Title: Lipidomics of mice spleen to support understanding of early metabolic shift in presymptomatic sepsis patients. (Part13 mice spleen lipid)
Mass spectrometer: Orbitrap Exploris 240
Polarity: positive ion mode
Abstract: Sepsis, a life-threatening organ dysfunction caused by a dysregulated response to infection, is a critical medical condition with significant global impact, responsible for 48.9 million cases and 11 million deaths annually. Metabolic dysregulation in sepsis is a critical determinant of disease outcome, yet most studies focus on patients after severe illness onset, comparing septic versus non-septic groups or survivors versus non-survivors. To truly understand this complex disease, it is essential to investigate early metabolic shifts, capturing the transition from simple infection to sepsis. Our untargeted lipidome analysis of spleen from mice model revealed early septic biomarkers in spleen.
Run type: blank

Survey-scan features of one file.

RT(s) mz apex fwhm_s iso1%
862 549.918 4.6e4 7 -
862 1020.698 5.3e4 46 -
862 762.560 5.1e4 8 -
862 812.697 4.9e4 11 -
863 772.274 2.3e5 5 65
863 784.665 1.3e5 11 52
863 804.085 7.1e4 3 -
863 591.496 6.6e4 34 -
864 684.614 9.4e4 21 -
864 1086.306 5.3e4 4 -
864 760.057 5.0e4 5 -
864 780.572 4.9e4 9 -
864 876.641 4.9e4 3 -
865 798.926 5.5e4 5 -
866 661.538 1.3e5 7 58
866 677.512 8.8e4 13 -
866 698.630 6.9e4 21 -
866 837.291 4.9e4 10 -
866 636.676 4.8e4 15 -
867 895.000 5.9e4 30 -
867 869.644 5.3e4 5 -
867 485.388 5.0e4 42 -
868 1425.446 1.3e5 3 99
868 1424.446 6.9e4 3 -
868 1062.781 4.8e4 33 -
869 749.548 5.6e4 7 -
872 734.527 5.1e4 20 -
872 615.455 5.4e4 38 -
872 607.462 5.1e4 11 -
872 551.847 4.9e4 4 -
872 830.609 4.8e4 13 -
873 1204.313 8.4e4 5 100
873 914.347 6.8e4 18 -
873 847.619 4.7e4 18 -
874 962.321 2.0e5 4 70
874 948.285 1.1e5 3 -
874 803.589 9.7e4 7 -
874 789.577 6.9e4 26 -
874 624.138 6.6e4 8 -
874 685.618 5.3e4 18 -
874 772.568 5.1e4 14 -
874 492.884 4.9e4 26 -
874 953.582 4.8e4 44 -
874 949.285 1.1e5 3 55
874 947.285 1.0e5 3 -
874 643.151 6.7e4 45 -
874 920.558 5.1e4 46 -
874 241.204 4.8e4 17 -
874 617.384 4.6e4 7 -
875 782.239 5.9e4 7 84
875 910.663 5.6e4 20 -
875 797.581 4.7e4 12 -
876 806.594 9.0e4 11 -
876 740.555 7.9e4 29 -
876 570.435 7.4e4 41 -
876 767.563 6.4e4 26 -
876 832.608 4.7e4 9 -
876 1189.374 1.6e5 4 93
876 1188.374 1.3e5 4 -
877 624.631 5.3e4 19 -
878 346.880 5.5e4 55 -
878 1207.314 5.6e4 3 -
878 914.678 4.8e4 5 -
879 768.671 7.4e4 20 69
879 1043.272 5.8e4 26 -
879 749.548 5.6e4 8 -
880 769.562 5.8e4 10 -
880 773.626 5.5e4 7 -
880 668.656 5.5e4 11 -
880 855.971 5.0e4 13 -
881 788.578 6.3e4 6 -
881 993.742 5.4e4 15 -
881 740.885 5.0e4 9 -
882 985.730 5.9e4 11 -
882 638.692 1.0e5 6 53
882 811.602 8.7e4 9 -
882 565.603 7.8e4 5 -
882 499.816 5.2e4 13 -
882 753.563 5.1e4 14 -
882 772.568 4.8e4 3 -
882 865.528 4.7e4 20 -
883 776.573 6.2e4 27 -
883 933.694 5.0e4 16 -
884 794.582 5.4e4 9 -
884 1013.749 5.2e4 18 -
885 549.918 4.9e4 16 -
886 637.468 5.1e4 7 -
887 846.293 1.6e5 5 83
888 663.531 1.0e5 5 44
888 300.202 5.3e4 39 -
888 812.696 1.0e5 13 52
888 642.603 9.9e4 7 51
888 607.566 7.2e4 5 -
888 1278.332 6.2e4 3 94
888 1041.633 5.9e4 15 -
888 911.666 4.8e4 11 -
890 955.706 5.7e4 39 -
891 913.747 1.1e5 10 -
891 601.374 5.5e4 27 -
891 673.414 5.2e4 54 -
891 491.811 5.1e4 24 -
892 908.792 1.6e5 13 70
892 1262.395 8.2e4 3 111
892 965.857 7.6e4 6 -
892 607.458 6.1e4 13 -
892 965.713 4.6e4 11 -
892 587.585 1.7e5 4 44
892 786.415 1.4e5 3 38
892 733.548 8.5e4 8 -
892 624.678 6.7e4 3 -
892 534.283 4.7e4 24 -
893 861.630 6.0e4 4 -
893 600.556 5.2e4 5 -
894 772.568 7.8e4 9 -
894 402.358 5.1e4 42 -
894 1022.305 1.6e5 3 92
894 1021.304 1.3e5 3 -
894 726.659 7.1e4 3 -
894 1007.725 6.6e4 68 -
894 964.711 6.2e4 43 -
894 880.761 6.1e4 5 -
895 689.569 1.9e5 9 48
895 740.676 1.7e5 7 59
895 878.817 1.6e5 7 59
895 712.645 1.6e5 8 -
895 731.536 1.0e5 10 -
895 623.804 8.6e4 11 -
895 762.560 7.2e4 11 -
895 565.855 6.5e4 13 -
895 261.131 5.7e4 59 -
895 459.362 5.5e4 42 -
895 587.366 1.1e5 11 -
895 662.498 1.0e5 6 -
895 334.915 7.2e4 11 -
895 329.005 7.2e4 15 -
895 830.608 7.2e4 5 -
896 748.543 1.7e5 5 -
896 782.082 1.3e5 7 -
896 564.359 1.1e5 26 -
896 487.393 9.6e4 13 -
896 682.670 8.6e4 9 -
896 821.601 7.0e4 7 -
896 789.483 5.8e4 17 -
897 775.564 2.3e5 7 -
897 1420.167 2.1e5 4 125
897 751.557 1.5e5 4 -
897 784.684 1.2e5 7 -
897 659.481 1.1e5 9 -
897 681.845 9.9e4 5 105
897 521.829 9.8e4 3 -
897 836.958 9.5e4 11 -
897 720.534 9.4e4 3 153
897 868.646 9.0e4 14 -
897 840.618 8.4e4 5 -
897 450.415 7.5e4 15 -
897 1040.632 7.4e4 65 -
897 491.373 7.3e4 7 -
897 236.168 7.1e4 81 -
897 554.426 7.0e4 100 -
897 614.409 6.1e4 55 -
897 601.471 5.1e4 43 -
897 803.590 1.8e5 4 -
897 736.500 1.1e5 6 -
897 801.588 1.0e5 11 -
897 1034.678 9.8e4 89 -
897 557.445 9.1e4 9 -
897 759.901 9.0e4 15 -
897 869.648 8.5e4 12 -
897 1024.620 8.1e4 58 -
897 835.614 8.0e4 17 -
897 639.658 7.6e4 9 -
897 304.175 6.6e4 9 -
898 572.437 1.7e5 458 -
898 477.302 1.1e5 4 58
898 1043.270 1.1e5 7 -
898 743.633 1.1e5 9 -
898 643.484 1.1e5 10 -
898 653.407 1.0e5 19 -
898 856.635 9.0e4 5 -
898 746.561 8.5e4 26 -
898 540.411 7.6e4 36 -
898 603.453 6.8e4 10 -
898 363.311 6.2e4 56 -
899 759.567 1.8e5 7 -
899 382.316 1.3e5 216 -
899 784.573 1.1e5 6 -
899 604.456 9.8e4 11 -
899 491.309 7.8e4 18 -
899 875.651 9.9e4 10 -
899 642.479 7.5e4 87 -
900 700.662 9.9e4 3 -
900 224.956 9.1e4 170 -
900 749.549 7.9e4 21 -
900 600.555 6.6e4 9 -
900 652.411 5.6e4 3 -
901 687.508 1.0e5 37 -
901 739.887 9.3e4 16 -
901 734.528 5.2e4 3 -
901 440.358 2.0e5 457 -
901 720.539 1.0e5 20 -
